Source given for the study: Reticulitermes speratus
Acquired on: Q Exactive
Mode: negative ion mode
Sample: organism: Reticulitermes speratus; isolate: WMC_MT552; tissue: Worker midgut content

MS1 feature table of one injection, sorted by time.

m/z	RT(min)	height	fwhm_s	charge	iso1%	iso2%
417.2857	9.21	1.6e4	60	-	-	-
226.9659	9.21	1.5e4	18	-	-	-
457.7833	9.21	1.4e4	18	-	-	-
457.8353	9.24	2.4e4	14	-	-	-
296.9476	9.24	2.0e4	42	-	-	-
348.8695	9.24	1.9e4	24	-	-	-
391.8709	9.24	1.5e4	12	-	-	-
276.9069	9.24	1.4e4	17	-	-	-
482.7899	9.27	1.9e4	19	-	-	-
298.9640	9.27	1.9e4	30	-	-	-
703.2631	9.27	1.7e4	16	-	-	-
373.8477	9.27	1.7e4	16	-	-	-
349.9060	9.27	1.5e4	19	-	-	-
321.8890	9.27	1.5e4	33	-	-	-
248.8870	9.27	1.4e4	55	-	-	-
444.8884	9.30	2.1e4	26	-	-	-
387.8930	9.30	1.9e4	83	-	-	-
539.8215	9.30	1.7e4	11	-	-	-
313.8716	9.30	1.5e4	31	-	-	-
275.9061	9.33	2.8e4	76	-	-	-
241.8919	9.33	2.1e4	265	-	-	-
257.9132	9.33	1.8e4	87	-	-	-
338.8742	9.33	1.8e4	30	-	-	-
260.9830	9.33	1.4e4	26	-	-	-
521.8448	9.36	2.9e4	60	-	-	-
566.7717	9.36	2.4e4	63	-	-	-
437.8476	9.36	2.4e4	71	-	-	-
350.8682	9.36	1.7e4	12	-	-	-
445.8313	9.39	2.4e4	24	-	-	-
330.8991	9.39	2.1e4	19	-	-	-
297.1528	9.39	2.0e4	45	-	-	-
742.9013	9.42	2.5e4	31	-	-	-
277.1444	9.42	2.3e4	29	-	-	-
411.8388	9.42	1.9e4	26	-	-	-
586.8187	9.42	1.7e4	30	-	-	-
321.8720	9.45	1.4e4	17	-	-	-
393.1717	9.47	1.6e4	37	-	-	-
469.1378	9.47	1.5e4	33	-	-	-
489.8278	9.49	2.7e4	74	-	-	-
660.7090	9.49	2.6e4	29	-	-	-
337.9164	9.49	2.0e4	144	-	-	-
529.8026	9.49	1.8e4	12	-	-	-
476.8306	9.49	1.7e4	10	-	-	-
308.8641	9.49	1.6e4	26	-	-	-
532.9239	9.49	1.4e4	12	-	-	-
393.8931	9.53	1.7e4	107	-	-	-
525.7720	9.53	1.6e4	25	-	-	-
430.9211	9.53	1.4e4	29	-	-	-
369.8603	9.55	2.4e4	50	-	-	-
619.2885	9.55	2.2e4	9	-	-	-
295.9156	9.55	2.0e4	42	-	-	-
341.0318	9.55	1.4e4	14	-	-	-
648.9138	9.59	3.0e4	64	-	-	-
591.7631	9.59	2.2e4	13	-	-	-
366.8867	9.59	2.1e4	44	-	-	-
295.0433	9.59	1.7e4	10	-	-	-
431.8790	9.59	1.6e4	23	-	-	-
447.8656	9.59	1.6e4	17	-	-	-
363.9035	9.59	1.5e4	26	-	-	-
315.8928	9.59	1.4e4	37	-	-	-
300.9620	9.61	2.2e4	61	-	-	-
333.8944	9.61	1.7e4	149	-	-	-
402.9262	9.61	1.7e4	11	-	-	-
457.1194	9.65	1.8e4	29	-	-	-
323.0285	9.65	1.8e4	43	-	-	-
340.9070	9.65	1.7e4	47	-	-	-
495.8437	9.65	1.5e4	21	-	-	-
434.1644	9.65	1.5e4	21	-	-	-
427.8577	9.68	2.5e4	95	-	-	-
542.8209	9.68	1.7e4	27	-	-	-
332.8700	9.68	1.4e4	19	-	-	-
465.8197	9.71	2.5e4	19	-	-	-
396.8371	9.71	2.5e4	14	-	-	-
482.7913	9.71	2.5e4	14	-	-	-
520.7759	9.71	2.2e4	31	-	-	-
284.9502	9.71	2.0e4	108	-	-	-
386.8819	9.71	1.7e4	29	-	-	-
344.8516	9.71	1.6e4	27	-	-	-
387.8326	9.71	1.4e4	18	-	-	-
473.8393	9.75	1.9e4	54	-	-	-
405.8497	9.75	1.4e4	13	-	-	-
337.9522	9.75	1.4e4	38	-	-	-
430.8508	9.75	1.4e4	20	-	-	-
434.8720	9.77	1.5e4	26	-	-	-
535.8055	9.77	1.4e4	10	-	-	-
573.7886	9.80	2.8e4	38	-	-	-
521.2133	9.80	2.2e4	91	-	-	-
362.8642	9.80	2.1e4	23	-	-	-
602.7921	9.80	1.9e4	17	-	-	-
483.7926	9.80	1.7e4	12	-	-	-
537.8196	9.80	1.6e4	14	-	-	-
511.8179	9.80	1.5e4	14	-	-	-
408.8447	9.80	1.4e4	21	-	-	-
606.0742	9.82	2.2e4	15	-	-	-
292.9676	9.82	1.5e4	32	-	-	-
398.8382	9.85	1.4e4	18	-	-	-
586.8194	9.85	1.4e4	21	-	-	-
307.8903	9.88	1.7e4	111	-	-	-
410.8124	9.88	1.5e4	14	-	-	-
221.8421	9.88	1.4e4	31	-	-	-
321.9045	9.91	2.2e4	103	-	-	-
339.8576	9.91	1.4e4	43	-	-	-
404.9183	9.94	3.0e4	22	-	-	-
369.9220	9.94	1.6e4	19	-	-	-
276.9070	9.94	1.6e4	25	-	-	-
348.8697	9.94	1.5e4	30	-	-	-
461.1588	9.97	2.3e4	18	-	-	-
384.8857	9.97	1.6e4	25	-	-	-
455.1419	10.00	3.4e4	20	-	-	-
379.8661	10.00	2.2e4	151	-	-	-
459.1633	10.00	2.1e4	25	-	-	-
410.1618	10.00	1.8e4	24	-	-	-
294.9542	10.00	1.7e4	43	-	-	-
317.8478	10.00	1.7e4	50	-	-	-
299.9605	10.00	1.6e4	53	-	-	-
343.1241	10.00	1.5e4	21	-	-	-
354.0613	10.04	3.8e4	46	-	-	-
336.8796	10.04	2.7e4	16	-	-	-
409.1451	10.04	2.3e4	27	-	-	-
330.8990	10.04	2.2e4	65	-	-	-
444.8882	10.04	2.1e4	75	-	-	-
338.8746	10.04	1.9e4	31	-	-	-
305.9176	10.04	1.8e4	44	-	-	-
362.8647	10.04	1.8e4	15	-	-	-
244.9854	10.04	1.7e4	93	-	-	-
493.8198	10.04	1.5e4	36	-	-	-
299.8822	10.04	1.4e4	52	-	-	-
501.8585	10.07	3.0e4	60	-	-	-
304.9390	10.07	2.5e4	38	-	-	-
434.8941	10.07	2.0e4	51	-	-	-
378.8450	10.07	1.6e4	21	-	-	-
418.8604	10.07	1.5e4	15	-	-	-
346.0557	10.09	2.8e4	29	-	-	-
274.8900	10.09	1.8e4	22	-	-	-
357.0611	10.09	1.8e4	12	-	-	-
482.7904	10.09	1.6e4	12	-	-	-
264.8820	10.09	1.6e4	13	-	-	-
566.7716	10.12	2.4e4	28	-	-	-
419.9848	10.12	2.3e4	67	-	-	-
396.9094	10.12	2.0e4	49	-	-	-
440.8412	10.12	1.8e4	13	-	-	-
237.0000	10.12	1.7e4	149	-	-	-
252.9162	10.12	1.6e4	43	-	-	-
298.9643	10.12	1.6e4	41	-	-	-
478.8505	10.15	2.5e4	46	-	-	-
414.9120	10.15	2.0e4	55	-	-	-
660.7095	10.15	1.7e4	29	-	-	-
452.7895	10.15	1.6e4	42	-	-	-
556.7947	10.18	1.9e4	27	-	-	-
312.8554	10.18	1.6e4	90	-	-	-
430.8852	10.18	1.6e4	14	-	-	-
306.9453	10.18	1.5e4	58	-	-	-
334.9505	10.21	2.2e4	57	-	-	-
393.8932	10.24	1.7e4	38	-	-	-
520.7764	10.27	2.2e4	31	-	-	-
276.9954	10.27	1.6e4	28	-	-	-
408.8223	10.30	1.8e4	13	-	-	-
375.8777	10.34	2.7e4	251	-	-	-
316.9474	10.34	2.4e4	11	-	-	-
351.8676	10.34	1.6e4	30	-	-	-
334.9153	10.34	1.4e4	18	-	-	-
451.8428	10.34	1.4e4	25	-	-	-
323.9103	10.36	2.5e4	84	-	-	-
408.8440	10.36	2.3e4	51	-	-	-
323.0286	10.36	2.0e4	33	-	-	-
260.9832	10.36	1.8e4	65	-	-	-
350.8674	10.36	1.6e4	27	-	-	-
313.8717	10.36	1.6e4	16	-	-	-
522.7759	10.36	1.5e4	20	-	-	-
391.8730	10.36	1.5e4	11	-	-	-
529.8015	10.36	1.4e4	26	-	-	-
440.7920	10.36	1.4e4	16	-	-	-
369.8603	10.39	2.8e4	32	-	-	-
342.1174	10.39	2.0e4	79	-	-	-
332.9219	10.39	1.8e4	28	-	-	-
495.8437	10.42	1.5e4	16	-	-	-
402.9384	10.42	1.5e4	15	-	-	-
438.8938	10.42	1.5e4	14	-	-	-
473.8389	10.45	1.8e4	30	-	-	-
296.9975	10.45	1.7e4	58	-	-	-
408.8944	10.45	1.6e4	29	-	-	-
348.8697	10.45	1.5e4	33	-	-	-
459.8375	10.48	2.6e4	131	-	-	-
380.8998	10.48	2.5e4	56	-	-	-
342.8248	10.48	2.4e4	77	-	-	-
348.9843	10.48	2.1e4	47	-	-	-
344.9789	10.48	1.5e4	86	-	-	-
260.9322	10.50	2.2e4	45	-	-	-
573.7885	10.50	2.1e4	41	-	-	-
381.2761	10.50	1.8e4	7	-	-	-
330.8861	10.50	1.7e4	48	-	-	-
703.2624	10.50	1.6e4	11	-	-	-
634.7601	10.50	1.6e4	17	-	-	-
295.9154	10.50	1.5e4	119	-	-	-
236.9293	10.54	2.7e4	47	-	-	-
485.8389	10.54	2.6e4	27	-	-	-
492.8047	10.54	2.6e4	153	-	-	-
602.7915	10.54	1.7e4	15	-	-	-
310.8576	10.57	3.7e4	128	-	-	-
492.8210	10.57	3.3e4	27	-	-	-
